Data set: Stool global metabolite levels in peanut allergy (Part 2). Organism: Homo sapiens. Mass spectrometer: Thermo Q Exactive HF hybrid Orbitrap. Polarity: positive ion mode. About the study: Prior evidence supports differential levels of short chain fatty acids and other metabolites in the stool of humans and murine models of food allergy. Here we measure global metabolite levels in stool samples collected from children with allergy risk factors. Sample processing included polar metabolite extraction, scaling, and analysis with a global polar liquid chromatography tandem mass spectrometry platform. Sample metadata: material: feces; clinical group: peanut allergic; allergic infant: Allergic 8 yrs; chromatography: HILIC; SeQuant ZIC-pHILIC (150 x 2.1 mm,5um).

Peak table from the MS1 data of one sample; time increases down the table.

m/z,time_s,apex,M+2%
335.129,409,4.4e5,-
95.061,409,3.2e5,-
330.177,409,2.1e5,-
256.128,409,1.9e5,-
378.178,409,1.8e5,-
182.103,409,1.8e5,-
125.071,409,1.5e5,-
206.066,409,1.4e5,-
221.103,409,1.4e5,-
97.029,409,1.2e5,-
227.049,409,1.0e5,-
229.070,409,9.4e4,-
223.094,409,9.1e4,-
141.097,411,3.9e5,-
273.193,411,2.1e5,-
256.130,411,2.1e5,-
265.117,411,2.0e5,-
257.148,411,1.7e5,-
229.155,411,1.5e5,-
113.060,411,1.3e5,-
90.092,411,1.2e5,-
204.160,411,1.1e5,-
247.109,411,1.1e5,-
188.128,412,4.1e5,-
197.093,412,2.5e5,-
342.153,412,2.1e5,-
324.142,412,1.9e5,-
193.107,412,9.3e4,-
206.045,412,9.2e4,-
271.138,413,1.4e5,-
245.151,414,4.0e5,-
236.114,414,3.3e5,-
637.325,414,3.3e5,-
198.076,414,1.5e5,-
98.061,414,1.3e5,-
241.156,414,1.1e5,-
110.061,414,1.1e5,-
434.164,414,1.0e5,-
140.669,414,1.0e5,-
138.055,414,9.8e4,-
141.096,416,4.8e5,-
217.118,416,4.1e5,-
202.107,416,3.8e5,-
245.149,416,3.3e5,-
132.102,416,2.7e5,-
149.081,416,2.1e5,-
154.000,416,1.8e5,-
216.088,416,1.8e5,-
213.099,416,1.8e5,-
346.152,416,1.7e5,-
214.091,416,1.7e5,-
200.103,416,1.3e5,-
315.103,416,1.2e5,-
252.108,416,1.2e5,-
283.119,416,1.2e5,-
343.148,416,1.2e5,-
273.144,416,1.2e5,-
215.112,416,1.2e5,-
156.102,416,1.2e5,-
301.088,416,1.1e5,-
117.055,416,1.0e5,-
88.076,416,1.0e5,-
241.154,416,1.0e5,-
329.084,416,9.6e4,-
232.129,416,9.5e4,-
151.043,417,3.9e5,-
244.128,417,2.4e5,-
240.123,417,2.1e5,-
149.024,417,1.8e5,-
238.127,417,1.7e5,-
246.096,417,1.6e5,-
310.148,417,1.5e5,-
320.195,417,1.3e5,-
180.160,417,1.1e5,-
264.182,417,1.1e5,-
258.133,417,9.3e4,-
280.138,419,5.0e5,-
188.129,419,2.3e5,-
105.066,419,1.6e5,-
270.098,419,1.5e5,-
137.068,419,1.4e5,-
103.039,419,1.0e5,-
333.114,419,9.4e4,-
250.129,420,5.3e5,-
185.081,420,2.4e5,-
234.097,420,2.2e5,-
229.156,420,2.1e5,-
834.373,420,1.5e5,-
70.066,420,9.8e4,-
315.107,420,9.7e4,-
178.053,420,9.6e4,-
142.063,421,4.7e5,-
114.055,421,3.9e5,-
217.119,421,3.5e5,-
204.087,421,2.8e5,-
292.140,421,2.5e5,-
262.127,421,2.4e5,-
226.106,421,2.2e5,-
180.102,421,2.1e5,-
173.079,421,2.0e5,-
